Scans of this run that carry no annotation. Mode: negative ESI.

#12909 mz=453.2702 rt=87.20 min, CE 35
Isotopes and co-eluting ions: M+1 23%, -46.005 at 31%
{"mzs": [407.3441, 435.0308], "intensities": [100, 7]}

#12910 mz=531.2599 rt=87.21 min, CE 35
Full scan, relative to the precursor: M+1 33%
{"mzs": [496.2687, 487.5467, 485.2321, 513.3184, 495.3488, 401.2422, 431.2443, 451.2418, 243.8556, 441.1356], "intensities": [100, 77, 67, 47, 44, 40, 39, 34, 27, 24]}

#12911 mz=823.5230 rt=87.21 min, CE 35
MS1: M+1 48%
{"mzs": [763.5101, 545.2916, 657.0463, 805.7432, 567.0974, 787.2866, 776.3653, 804.6212, 791.6437, 492.5181], "intensities": [100, 6, 6, 5, 5, 4, 3, 2, 2, 2]}

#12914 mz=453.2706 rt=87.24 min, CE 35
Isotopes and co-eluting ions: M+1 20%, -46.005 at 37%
{"mzs": [407.3580, 435.1167, 255.2224], "intensities": [100, 7, 4]}

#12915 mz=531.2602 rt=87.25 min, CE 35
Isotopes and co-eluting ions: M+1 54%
{"mzs": [485.2065, 431.4929, 496.3859, 513.1975, 255.2361, 473.3278, 450.2294, 359.0396, 514.4543, 457.0759], "intensities": [100, 27, 27, 26, 24, 21, 19, 17, 14, 13]}

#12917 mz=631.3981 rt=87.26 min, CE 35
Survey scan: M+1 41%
{"mzs": [201.1772, 447.2653, 613.9529, 612.9604, 585.3135, 563.5078, 311.0262, 369.3914, 586.4936, 214.9158], "intensities": [100, 50, 34, 23, 14, 12, 9, 8, 8, 7]}

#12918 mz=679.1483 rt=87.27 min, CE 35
{"mzs": [635.3434, 660.9213, 441.1599, 660.2935, 605.3168, 591.2968, 623.2748, 337.3623, 664.2656, 636.2238], "intensities": [100, 13, 6, 6, 5, 5, 4, 3, 3, 3]}

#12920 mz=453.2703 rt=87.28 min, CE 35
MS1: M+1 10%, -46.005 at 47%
{"mzs": [407.4071, 435.0712, 255.2868], "intensities": [100, 5, 3]}

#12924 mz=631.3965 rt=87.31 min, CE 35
{"mzs": [447.3220, 201.2267, 279.2618, 613.2394, 563.4372, 465.3760, 585.1891, 255.1970, 593.3701, 595.3475], "intensities": [100, 95, 55, 34, 19, 18, 11, 11, 10, 10]}

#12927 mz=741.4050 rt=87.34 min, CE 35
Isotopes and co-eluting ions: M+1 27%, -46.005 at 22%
{"mzs": [709.7859, 279.3466, 723.5999, 479.2530, 695.0498, 697.5998, 505.4082, 478.3781, 676.7616, 477.4304], "intensities": [100, 94, 73, 73, 51, 48, 43, 39, 39, 37]}

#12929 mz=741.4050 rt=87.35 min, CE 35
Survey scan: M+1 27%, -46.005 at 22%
{"mzs": [277.2556, 683.1128, 389.3062, 487.4803, 597.5747, 412.2908, 413.3243, 417.2601, 383.4540, 307.2943], "intensities": [100, 61, 35, 23, 23, 19, 17, 15, 14, 13]}

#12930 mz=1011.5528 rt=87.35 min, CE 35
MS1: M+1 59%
{"mzs": [637.4761, 950.4307, 699.3448, 992.8417, 725.0448, 965.0364, 909.4365, 949.3909, 956.2543, 907.6154], "intensities": [100, 95, 86, 86, 77, 62, 39, 39, 30, 26]}

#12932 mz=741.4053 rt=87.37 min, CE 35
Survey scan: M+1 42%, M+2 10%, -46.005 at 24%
{"mzs": [505.3768, 695.3987, 279.1854, 723.3919, 393.3993, 479.4583, 513.5387, 280.2750, 697.5876, 681.8044], "intensities": [100, 92, 72, 62, 27, 27, 26, 26, 21, 19]}

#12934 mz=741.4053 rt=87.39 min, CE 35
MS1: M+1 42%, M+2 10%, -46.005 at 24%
{"mzs": [725.4442, 706.6808, 707.4147, 507.3515, 277.3065, 471.1085, 413.3049, 729.3019, 639.0424, 403.3135], "intensities": [100, 92, 73, 72, 65, 41, 38, 38, 36, 33]}

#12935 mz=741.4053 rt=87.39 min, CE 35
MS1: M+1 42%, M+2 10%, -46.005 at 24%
{"mzs": [446.2899, 695.9168, 412.3062, 488.1422, 685.5528, 599.9694, 683.2449, 471.3597, 594.4869, 724.3013], "intensities": [100, 79, 78, 59, 54, 53, 44, 42, 39, 38]}

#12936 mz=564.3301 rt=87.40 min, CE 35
{"mzs": [504.4421, 269.1801, 270.0817, 432.2816, 431.1780, 518.5803, 468.2283, 433.1956, 521.2806, 546.5153], "intensities": [100, 41, 30, 12, 5, 3, 3, 3, 3, 2]}

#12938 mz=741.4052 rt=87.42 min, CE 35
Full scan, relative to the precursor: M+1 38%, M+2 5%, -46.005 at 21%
{"mzs": [279.3503, 280.2290, 695.2591, 324.2997, 677.6190, 461.3823, 695.9962, 678.9069, 505.5356, 513.2516], "intensities": [100, 93, 25, 23, 21, 19, 18, 16, 14, 12]}

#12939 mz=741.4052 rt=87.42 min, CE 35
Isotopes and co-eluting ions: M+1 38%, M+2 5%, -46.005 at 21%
{"mzs": [696.4435, 724.4928, 641.3380, 582.4492, 412.2648, 279.2680, 430.2648, 723.7667, 628.4125, 546.6425], "intensities": [100, 89, 79, 62, 58, 44, 42, 31, 31, 28]}

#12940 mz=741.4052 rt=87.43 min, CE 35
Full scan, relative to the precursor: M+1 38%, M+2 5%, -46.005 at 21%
{"mzs": [277.3019, 507.4182, 700.4968, 506.5125, 659.1495, 697.3260, 341.2645, 421.2755, 683.3418, 479.5443], "intensities": [100, 61, 24, 21, 17, 17, 15, 14, 12, 12]}

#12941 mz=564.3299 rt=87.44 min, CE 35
{"mzs": [504.4056, 270.1595, 269.2304, 444.2421, 431.7091, 545.9951, 547.1649, 432.3569, 270.9290, 527.5510], "intensities": [100, 32, 28, 6, 6, 4, 4, 4, 3, 2]}

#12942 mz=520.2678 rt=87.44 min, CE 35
{"mzs": [433.3594, 502.4761, 501.5762, 152.9241, 476.4957, 265.1834, 474.4670], "intensities": [100, 9, 9, 3, 3, 3, 2]}

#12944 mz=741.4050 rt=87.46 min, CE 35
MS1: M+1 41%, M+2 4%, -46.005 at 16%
{"mzs": [696.4033, 673.8875, 478.3925, 505.5036, 723.8726, 293.3521, 281.3189, 430.4348, 678.6152, 650.6172], "intensities": [100, 79, 74, 64, 50, 35, 34, 31, 28, 26]}

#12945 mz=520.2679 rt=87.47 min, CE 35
{"mzs": [433.3105, 501.4308, 502.4641, 504.5631, 503.5035, 153.0370, 265.2806], "intensities": [100, 11, 8, 5, 5, 4, 2]}

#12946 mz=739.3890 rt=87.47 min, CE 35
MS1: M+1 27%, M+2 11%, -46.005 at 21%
{"mzs": [693.5371, 279.3087, 477.2430, 692.9108, 461.2576, 695.3376, 721.3077, 509.4487, 467.0635, 675.4318], "intensities": [100, 90, 13, 12, 8, 8, 7, 5, 3, 3]}

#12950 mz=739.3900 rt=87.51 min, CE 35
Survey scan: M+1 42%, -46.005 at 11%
{"mzs": [693.6008, 279.2902, 692.9796, 477.3701, 721.2805, 443.2990, 591.3559, 459.2263, 611.2925, 695.5877], "intensities": [100, 62, 21, 19, 14, 5, 4, 4, 3, 3]}

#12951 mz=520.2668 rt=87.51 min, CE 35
{"mzs": [433.3929, 502.5192, 501.6075, 503.5797, 460.3742, 407.0253, 153.1679, 484.3267, 504.5474], "intensities": [100, 15, 13, 9, 5, 4, 4, 3, 3]}

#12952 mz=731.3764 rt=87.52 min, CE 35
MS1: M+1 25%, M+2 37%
{"mzs": [499.3741, 713.2545, 712.5089, 677.3329, 495.3242, 423.2787, 685.1520, 477.3852, 672.5767, 427.2336], "intensities": [100, 66, 38, 37, 29, 27, 22, 22, 19, 19]}

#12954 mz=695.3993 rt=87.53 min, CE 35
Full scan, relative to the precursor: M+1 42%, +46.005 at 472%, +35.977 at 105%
{"mzs": [630.9800, 677.3126, 461.1076, 627.1330, 463.3779, 608.9826, 551.2830, 651.4626, 437.4460, 649.6213], "intensities": [100, 24, 24, 19, 18, 18, 14, 14, 14, 14]}

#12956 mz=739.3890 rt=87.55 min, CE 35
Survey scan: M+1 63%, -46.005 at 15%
{"mzs": [693.4352, 279.3226, 249.2097, 275.1402, 461.4572, 695.0737, 635.7225], "intensities": [100, 49, 6, 3, 3, 3, 3]}

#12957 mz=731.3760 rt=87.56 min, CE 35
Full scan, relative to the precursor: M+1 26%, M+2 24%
{"mzs": [277.2341, 499.3878, 253.1283, 722.0148, 581.1681, 701.4321, 263.2455, 470.8582, 439.7052, 643.2291], "intensities": [100, 32, 11, 10, 8, 8, 7, 7, 6, 6]}

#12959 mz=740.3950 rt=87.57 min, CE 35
{"mzs": [694.3295, 279.3343, 280.2943, 477.2780, 272.1190, 467.5588, 722.7224, 640.8738, 664.4067, 250.2907], "intensities": [100, 77, 18, 10, 9, 9, 7, 6, 5, 4]}

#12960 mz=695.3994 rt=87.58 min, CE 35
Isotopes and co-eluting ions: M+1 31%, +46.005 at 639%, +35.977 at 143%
{"mzs": [631.0827, 677.4376, 649.1437, 651.3952, 441.3560, 596.4431, 543.0246, 597.5579, 513.2210, 652.8677], "intensities": [100, 50, 39, 39, 24, 19, 15, 13, 13, 12]}

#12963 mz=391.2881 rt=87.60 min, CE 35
{"mzs": [345.2063, 373.3504, 327.2899, 363.2574, 337.3927, 374.3776, 375.8690], "intensities": [100, 51, 14, 8, 6, 5, 4]}

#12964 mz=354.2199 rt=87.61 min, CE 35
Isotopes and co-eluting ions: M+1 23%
{"mzs": [336.2817, 203.1101, 335.2975, 149.0603, 256.1827, 295.2964, 337.1533, 338.3186, 259.3206, 312.2260], "intensities": [100, 97, 83, 72, 26, 26, 23, 23, 21, 18]}

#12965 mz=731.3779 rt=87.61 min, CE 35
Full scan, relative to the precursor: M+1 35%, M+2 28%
{"mzs": [277.1127, 695.4054, 499.4373, 713.4717, 693.7477, 640.2750, 547.4933, 261.2925, 423.2195, 591.6881], "intensities": [100, 68, 66, 30, 29, 28, 18, 18, 18, 16]}

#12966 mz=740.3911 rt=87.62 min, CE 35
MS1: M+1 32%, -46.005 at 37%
{"mzs": [279.2579, 694.3653, 478.4775, 467.4961, 409.2807, 461.3432, 317.2653, 272.1387, 631.1415, 462.4130], "intensities": [100, 96, 12, 10, 7, 7, 7, 7, 6, 5]}

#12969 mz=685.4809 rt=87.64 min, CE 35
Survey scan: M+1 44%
{"mzs": [279.2890, 423.4190, 667.6220, 653.9955, 641.2177, 398.6649, 583.8581, 553.3836, 473.2132], "intensities": [100, 6, 5, 5, 3, 3, 3, 2, 2]}

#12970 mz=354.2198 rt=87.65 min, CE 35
{"mzs": [336.3894, 203.1136, 335.2305, 149.0679, 338.3361, 308.1482, 311.1348, 312.3466, 339.2783, 296.2752], "intensities": [100, 77, 77, 70, 26, 22, 13, 10, 10, 9]}

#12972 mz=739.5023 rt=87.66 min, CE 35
{"mzs": [693.4754, 279.2851, 461.3730, 477.4580, 721.6500, 695.5959], "intensities": [100, 43, 8, 5, 3, 3]}

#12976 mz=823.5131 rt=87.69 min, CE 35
{"mzs": [585.3926, 763.4897, 567.3252, 805.3526, 777.5150, 738.7971, 761.0895, 764.1216, 786.6716, 397.2618], "intensities": [100, 83, 30, 11, 6, 5, 4, 4, 4, 3]}

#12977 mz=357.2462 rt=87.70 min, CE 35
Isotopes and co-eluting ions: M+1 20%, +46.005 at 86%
{"mzs": [339.3714, 323.2848, 299.3504, 215.2051, 285.3018, 313.1596, 187.0477, 315.3784, 311.2220, 201.0686], "intensities": [100, 10, 9, 7, 6, 6, 4, 4, 3, 3]}

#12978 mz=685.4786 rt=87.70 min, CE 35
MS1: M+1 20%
{"mzs": [279.3117, 423.3857, 668.4595, 667.4818, 499.2105, 595.4942, 613.7651, 570.8895, 625.4856, 587.4088], "intensities": [100, 16, 16, 7, 7, 6, 5, 5, 4, 4]}

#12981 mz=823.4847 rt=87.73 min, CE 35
{"mzs": [585.4107, 763.5322, 567.4531, 805.6818, 762.8968, 643.5994, 545.1932, 549.3062, 580.3666, 779.3635], "intensities": [100, 61, 29, 12, 7, 6, 5, 4, 4, 3]}

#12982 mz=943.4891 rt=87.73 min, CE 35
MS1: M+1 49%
{"mzs": [925.3602, 897.3459, 867.5588, 906.3149, 549.7404, 896.5998, 881.1951, 677.0193, 879.0573, 664.6870], "intensities": [100, 58, 41, 36, 29, 24, 24, 20, 17, 16]}

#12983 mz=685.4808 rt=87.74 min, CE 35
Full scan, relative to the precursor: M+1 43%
{"mzs": [279.3365, 255.1572, 668.1400, 639.2726, 423.3195, 667.2735, 368.3642, 415.2045, 625.2455, 431.7913], "intensities": [100, 26, 13, 9, 8, 5, 4, 4, 4, 4]}

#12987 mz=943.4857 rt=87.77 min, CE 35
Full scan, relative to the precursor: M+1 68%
{"mzs": [897.7011, 545.5740, 803.4118, 839.4293, 926.0478, 905.2290, 767.2546, 775.4556, 425.5172, 743.4569], "intensities": [100, 90, 54, 48, 44, 42, 39, 35, 33, 30]}

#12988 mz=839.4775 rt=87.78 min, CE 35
{"mzs": [793.4005, 795.7618, 698.6874, 562.4897, 797.0491, 792.7116, 821.4285, 781.0975, 715.7177, 765.0421], "intensities": [100, 42, 41, 37, 35, 32, 28, 27, 26, 24]}

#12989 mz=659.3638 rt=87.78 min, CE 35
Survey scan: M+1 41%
{"mzs": [612.9838, 641.0376, 575.2369, 404.0242, 641.7196, 623.2313, 613.7392, 591.3687, 411.1821, 507.3229], "intensities": [100, 97, 68, 46, 43, 39, 37, 30, 27, 24]}

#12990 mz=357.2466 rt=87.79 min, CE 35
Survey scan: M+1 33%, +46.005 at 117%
{"mzs": [339.2404, 341.2892, 285.1812, 229.1625, 323.1642, 270.9614, 215.1803, 313.0513, 170.9702, 255.2462], "intensities": [100, 13, 9, 7, 6, 6, 5, 4, 4, 4]}

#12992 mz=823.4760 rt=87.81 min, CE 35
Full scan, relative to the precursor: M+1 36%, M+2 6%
{"mzs": [585.4286, 567.4108, 763.5566, 643.4395, 739.6682, 397.3248, 805.7824, 415.4102, 405.4105, 805.0954], "intensities": [100, 38, 36, 8, 5, 5, 4, 4, 4, 3]}

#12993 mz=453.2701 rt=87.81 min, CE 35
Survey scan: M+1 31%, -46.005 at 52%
{"mzs": [407.4345, 435.2150], "intensities": [100, 5]}

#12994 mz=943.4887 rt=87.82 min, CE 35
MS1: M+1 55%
{"mzs": [897.6476, 925.7946, 797.7855, 811.6862, 927.4763, 937.0874, 881.8066, 901.1962, 636.6082, 853.8536], "intensities": [100, 65, 55, 49, 41, 29, 28, 26, 25, 24]}

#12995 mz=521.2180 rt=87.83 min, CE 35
{"mzs": [235.0468, 434.4069, 285.3181, 191.0842, 502.4365, 227.1380, 433.2689, 477.4379, 503.5110, 209.1245], "intensities": [100, 98, 86, 62, 46, 33, 33, 31, 30, 25]}

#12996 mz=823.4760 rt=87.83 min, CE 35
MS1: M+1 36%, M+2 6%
{"mzs": [585.3671, 763.5879, 567.3828, 586.5026, 568.4662, 764.7181, 397.2114, 805.5366, 806.4051, 643.4746], "intensities": [100, 46, 38, 26, 19, 18, 17, 13, 9, 9]}

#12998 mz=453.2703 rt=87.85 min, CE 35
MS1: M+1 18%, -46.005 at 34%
{"mzs": [407.3719, 435.1803], "intensities": [100, 8]}

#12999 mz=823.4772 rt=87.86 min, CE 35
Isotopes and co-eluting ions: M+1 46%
{"mzs": [585.4354, 763.4706, 567.2879, 805.4505, 545.1345, 415.2892, 549.5247, 586.4037, 777.1212, 397.2076], "intensities": [100, 84, 48, 23, 8, 6, 5, 5, 4, 4]}

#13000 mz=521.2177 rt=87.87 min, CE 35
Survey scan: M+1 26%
{"mzs": [235.1168, 285.1961, 191.1651, 502.4606, 209.1636, 434.3971, 433.2154, 462.2544, 503.5464, 505.5209], "intensities": [100, 83, 56, 50, 45, 41, 24, 22, 19, 19]}

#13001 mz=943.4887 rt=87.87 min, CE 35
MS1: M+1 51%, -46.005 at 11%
{"mzs": [898.7014, 792.1392, 864.2579, 926.0767, 908.4702, 907.7672, 602.1597, 627.3934, 410.5026, 646.3348], "intensities": [100, 55, 50, 46, 37, 30, 24, 23, 22, 22]}

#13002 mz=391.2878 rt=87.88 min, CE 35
{"mzs": [345.2827, 373.1863, 327.3843, 375.4355, 347.2547, 354.9875, 333.2982, 295.2380, 337.3663, 343.3346], "intensities": [100, 49, 13, 5, 5, 4, 3, 3, 2, 2]}

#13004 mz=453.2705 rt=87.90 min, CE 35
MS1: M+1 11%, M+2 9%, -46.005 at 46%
{"mzs": [407.4120, 435.1464], "intensities": [100, 6]}

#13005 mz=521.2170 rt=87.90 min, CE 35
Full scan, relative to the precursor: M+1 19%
{"mzs": [235.1091, 285.1995, 190.9759, 502.3754, 176.0030, 433.3987, 434.4408, 270.2350, 503.5544, 269.1998], "intensities": [100, 56, 37, 31, 30, 29, 29, 24, 19, 16]}

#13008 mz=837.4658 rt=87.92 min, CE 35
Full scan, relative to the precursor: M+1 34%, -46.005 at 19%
{"mzs": [790.6999, 791.5411, 421.6834, 819.7963, 544.1611, 653.3361, 805.0590, 565.2734, 800.1781, 605.5378], "intensities": [100, 83, 57, 51, 39, 37, 36, 27, 27, 27]}

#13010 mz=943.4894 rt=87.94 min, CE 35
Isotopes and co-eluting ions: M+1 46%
{"mzs": [860.6028, 729.8426, 772.7228, 926.8549, 786.9415, 693.3917, 620.4890, 902.5540, 431.1235, 898.7133], "intensities": [100, 88, 52, 50, 44, 39, 36, 35, 31, 26]}

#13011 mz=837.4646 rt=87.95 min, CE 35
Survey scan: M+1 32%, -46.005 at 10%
{"mzs": [790.7573, 819.5407, 791.7391, 788.3212, 808.6063, 772.8065, 679.8405, 377.2960, 457.3615, 776.3788], "intensities": [100, 59, 49, 28, 23, 19, 19, 17, 16, 16]}

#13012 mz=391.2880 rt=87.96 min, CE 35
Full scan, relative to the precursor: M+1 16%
{"mzs": [345.2745, 373.2304, 337.2654], "intensities": [100, 29, 7]}

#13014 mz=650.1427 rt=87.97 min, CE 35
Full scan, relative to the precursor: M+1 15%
{"mzs": [606.0981, 628.2812, 631.3648, 311.1244, 613.3509, 588.4299, 614.1097, 575.3183, 622.0860, 582.0543], "intensities": [100, 75, 45, 40, 33, 29, 28, 27, 26, 22]}

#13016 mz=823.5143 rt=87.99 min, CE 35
{"mzs": [763.5068, 585.2945, 567.3886, 805.4604, 545.2250, 277.2820, 235.0750, 586.6093, 661.6987, 632.3394], "intensities": [100, 44, 34, 14, 9, 9, 6, 5, 5, 4]}

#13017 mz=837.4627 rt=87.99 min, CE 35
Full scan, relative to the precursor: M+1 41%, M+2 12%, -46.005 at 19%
{"mzs": [790.6046, 343.1938, 791.7005, 753.5633, 800.3507, 573.5290, 523.2361, 748.2773, 252.1224, 741.7585], "intensities": [100, 40, 38, 38, 33, 27, 25, 21, 19, 16]}

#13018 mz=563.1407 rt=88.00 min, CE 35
{"mzs": [269.1124, 431.1834, 391.4559, 443.0651, 311.3098], "intensities": [100, 21, 4, 3, 2]}

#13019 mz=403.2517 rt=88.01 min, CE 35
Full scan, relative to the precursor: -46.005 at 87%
{"mzs": [385.3119, 357.2475, 339.3358, 387.3538, 359.2169, 153.1025, 363.3353, 319.1033, 329.1859, 359.8552], "intensities": [100, 77, 53, 31, 27, 25, 14, 10, 10, 8]}

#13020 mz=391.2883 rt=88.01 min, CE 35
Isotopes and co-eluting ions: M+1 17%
{"mzs": [345.1955, 373.3935, 327.3239, 299.2256, 374.4334, 347.1713, 372.7318, 362.6784, 371.2373, 242.9823], "intensities": [100, 49, 19, 8, 6, 5, 5, 3, 3, 3]}

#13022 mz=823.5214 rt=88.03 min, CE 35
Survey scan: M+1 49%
{"mzs": [763.5052, 585.2750, 567.2820, 805.6796, 531.5942, 777.7257, 758.7865, 787.1259, 769.4070, 683.3086], "intensities": [100, 56, 11, 5, 4, 3, 3, 3, 2, 2]}

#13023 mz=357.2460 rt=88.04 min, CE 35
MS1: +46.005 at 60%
{"mzs": [339.2768, 323.2791, 341.3112, 311.2179, 313.2322, 285.2221, 299.2810, 271.2327, 186.9420, 257.2525], "intensities": [100, 11, 9, 7, 6, 6, 6, 5, 5, 4]}

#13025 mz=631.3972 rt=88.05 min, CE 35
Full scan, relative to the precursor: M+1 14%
{"mzs": [279.3349, 201.2100, 429.4174, 613.6177, 585.3340, 555.3839, 562.8971, 337.2261, 447.2144, 343.3145], "intensities": [100, 69, 37, 35, 33, 29, 23, 19, 16, 12]}

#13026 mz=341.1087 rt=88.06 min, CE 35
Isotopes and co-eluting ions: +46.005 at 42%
{"mzs": [323.3162, 179.0360, 325.4006, 322.2284, 297.2766, 257.1775, 198.9996, 143.0296, 285.0710, 281.2953], "intensities": [100, 93, 47, 28, 21, 13, 12, 11, 9, 9]}

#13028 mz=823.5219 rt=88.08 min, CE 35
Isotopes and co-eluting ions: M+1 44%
{"mzs": [763.5613, 585.4097, 567.4804, 777.3123, 553.6683, 778.8438, 805.5951], "intensities": [100, 15, 11, 3, 2, 2, 2]}

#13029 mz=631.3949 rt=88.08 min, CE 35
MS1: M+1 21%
{"mzs": [279.2824, 563.2717, 201.0328, 585.3889, 447.2647, 375.7052, 613.6207, 555.4091, 612.8612, 425.4428], "intensities": [100, 38, 34, 25, 18, 13, 12, 10, 9, 7]}

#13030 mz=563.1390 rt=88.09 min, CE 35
{"mzs": [269.1783, 431.2685, 545.3000, 311.1397, 519.3568, 443.1585, 503.4972, 520.1565], "intensities": [100, 18, 5, 3, 3, 3, 3, 2]}

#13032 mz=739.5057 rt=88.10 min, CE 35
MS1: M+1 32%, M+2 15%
{"mzs": [279.3392, 477.3604, 693.3403, 277.3339, 720.8569, 549.0633, 335.0568, 570.6161, 647.5031, 342.3494], "intensities": [100, 20, 13, 7, 6, 5, 4, 4, 4, 3]}

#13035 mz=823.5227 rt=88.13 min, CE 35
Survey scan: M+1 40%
{"mzs": [763.4974, 415.3218, 805.5038, 585.4764, 776.9354, 307.3337, 656.3118, 760.2047, 545.4514, 781.0768], "intensities": [100, 9, 8, 8, 6, 5, 4, 4, 4, 4]}

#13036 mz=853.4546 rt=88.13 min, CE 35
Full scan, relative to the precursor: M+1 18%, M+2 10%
{"mzs": [809.5193, 763.3074, 848.3610, 699.1712, 794.3251, 289.1199, 817.7941, 741.3511, 808.7403, 638.4730], "intensities": [100, 66, 53, 53, 52, 52, 51, 46, 44, 38]}

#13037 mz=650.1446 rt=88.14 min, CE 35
{"mzs": [606.4291, 631.7089, 592.0551, 428.2861, 570.8195, 441.6627, 528.0255, 632.5416, 605.5177, 604.1218], "intensities": [100, 43, 27, 27, 19, 18, 17, 15, 13, 12]}

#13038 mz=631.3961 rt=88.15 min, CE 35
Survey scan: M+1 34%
{"mzs": [201.2078, 415.2435, 595.5845, 447.5199, 613.7109, 612.8918, 614.3137, 585.4373, 563.2173, 573.1819], "intensities": [100, 25, 24, 21, 20, 18, 16, 16, 16, 14]}

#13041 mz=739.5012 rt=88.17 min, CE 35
{"mzs": [279.2820, 693.0142, 507.3320, 707.7484, 477.5756, 225.0584, 721.6414, 695.2604, 693.8306, 637.2979], "intensities": [100, 11, 8, 6, 6, 6, 5, 4, 4, 4]}

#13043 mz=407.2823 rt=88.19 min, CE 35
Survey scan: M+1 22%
{"mzs": [389.3610, 343.3141, 329.3777], "intensities": [100, 4, 2]}

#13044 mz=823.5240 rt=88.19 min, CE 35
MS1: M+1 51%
{"mzs": [763.7144, 764.6475, 494.3085, 806.5728, 805.9060, 786.5316, 466.2622, 397.1850, 741.6185, 730.2023], "intensities": [100, 80, 17, 12, 10, 9, 8, 7, 7, 7]}

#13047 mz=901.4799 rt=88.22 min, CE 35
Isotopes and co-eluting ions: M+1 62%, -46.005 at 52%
{"mzs": [883.5784, 833.7352, 523.2136, 901.4860, 855.3243, 838.5693, 857.0790, 832.6008, 520.7498, 570.4617], "intensities": [100, 48, 44, 41, 41, 32, 29, 27, 26, 21]}

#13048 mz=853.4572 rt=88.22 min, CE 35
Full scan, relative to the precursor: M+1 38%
{"mzs": [806.5483, 835.0358, 575.3690, 807.5396, 767.0714, 808.5970, 336.0803, 489.4620, 836.5459, 719.6996], "intensities": [100, 54, 50, 30, 30, 28, 25, 25, 25, 24]}

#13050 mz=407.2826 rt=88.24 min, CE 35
{"mzs": [389.3756, 343.4025, 329.3895], "intensities": [100, 4, 2]}

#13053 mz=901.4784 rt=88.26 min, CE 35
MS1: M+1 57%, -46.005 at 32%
{"mzs": [855.5204, 884.9553, 833.1428, 883.2905, 695.3953, 829.7172, 878.7205, 563.4083, 881.0699, 767.2780], "intensities": [100, 71, 64, 61, 54, 51, 48, 47, 47, 41]}

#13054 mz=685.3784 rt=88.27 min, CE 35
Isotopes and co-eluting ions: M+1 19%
{"mzs": [279.2859, 639.2007, 249.2498, 407.1904, 423.4678, 538.9630, 555.4190, 668.0983, 625.3849, 641.4122], "intensities": [100, 71, 15, 10, 9, 6, 6, 5, 5, 4]}

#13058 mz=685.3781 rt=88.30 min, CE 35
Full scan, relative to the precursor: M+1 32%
{"mzs": [639.2159, 279.2648, 255.3139, 249.2747, 423.4161, 389.3194, 605.5628, 653.3392, 649.0851, 531.3895], "intensities": [100, 99, 35, 15, 10, 9, 6, 6, 6, 6]}

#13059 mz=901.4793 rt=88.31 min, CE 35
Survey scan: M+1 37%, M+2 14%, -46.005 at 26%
{"mzs": [879.1369, 855.2563, 865.2808, 831.3356, 883.7943, 661.3945, 881.3961, 745.0408, 609.5073, 834.6861], "intensities": [100, 67, 61, 42, 35, 33, 28, 28, 23, 23]}

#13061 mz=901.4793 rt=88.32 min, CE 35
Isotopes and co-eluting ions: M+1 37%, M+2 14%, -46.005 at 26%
{"mzs": [855.7618, 807.0353, 884.6984, 507.1910, 818.1684, 765.6896, 630.8845, 634.3073, 815.7841, 778.7146], "intensities": [100, 95, 84, 74, 72, 69, 56, 49, 48, 47]}

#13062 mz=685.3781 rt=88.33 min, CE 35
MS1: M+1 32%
{"mzs": [279.2660, 255.2521, 640.2664, 423.4299, 280.1950, 668.1773, 249.2896, 532.3407, 601.2413, 626.3929], "intensities": [100, 49, 41, 19, 15, 9, 8, 5, 5, 5]}

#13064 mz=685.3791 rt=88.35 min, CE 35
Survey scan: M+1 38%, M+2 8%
{"mzs": [639.2360, 279.3299, 249.2905, 255.2806, 389.2822, 485.1352, 423.4134, 407.2056, 667.3327, 641.6333], "intensities": [100, 39, 19, 17, 8, 8, 7, 6, 5, 4]}

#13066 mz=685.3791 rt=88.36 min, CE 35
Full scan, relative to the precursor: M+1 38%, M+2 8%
{"mzs": [279.2660, 640.2668, 423.4149, 625.4465, 447.2892, 668.7409, 249.2744, 250.1699, 639.3863, 542.2977], "intensities": [100, 59, 18, 11, 9, 9, 5, 5, 5, 5]}

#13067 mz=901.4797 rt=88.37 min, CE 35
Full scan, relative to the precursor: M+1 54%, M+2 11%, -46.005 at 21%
{"mzs": [855.4570, 313.0185, 884.7978, 738.4788, 818.2213, 856.8264, 872.6351, 607.3715, 733.0392, 866.9191], "intensities": [100, 74, 47, 44, 40, 35, 28, 24, 21, 20]}

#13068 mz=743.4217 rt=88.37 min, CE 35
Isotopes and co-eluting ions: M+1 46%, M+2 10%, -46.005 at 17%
{"mzs": [507.2569, 697.3824, 725.2662, 726.2972, 685.4103, 709.4931, 696.5350, 667.0568, 461.4058, 707.4186], "intensities": [100, 57, 33, 23, 19, 17, 17, 16, 16, 14]}

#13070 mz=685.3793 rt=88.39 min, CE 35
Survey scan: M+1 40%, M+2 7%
{"mzs": [279.2275, 640.4125, 255.3182, 639.6757, 280.1992, 250.1957, 423.3477, 408.2034, 667.9282, 486.3201], "intensities": [100, 83, 46, 30, 21, 11, 11, 10, 7, 6]}

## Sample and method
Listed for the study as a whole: Petroselinum crispum, blank sample
Instrument: LTQ-FT (Thermo Fisher Scientific)
This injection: cultivar: Paramount; treatment: cultivation shelf grown, 34S labeled; tissue: shoot
Title: LC-MS analysis of parsley
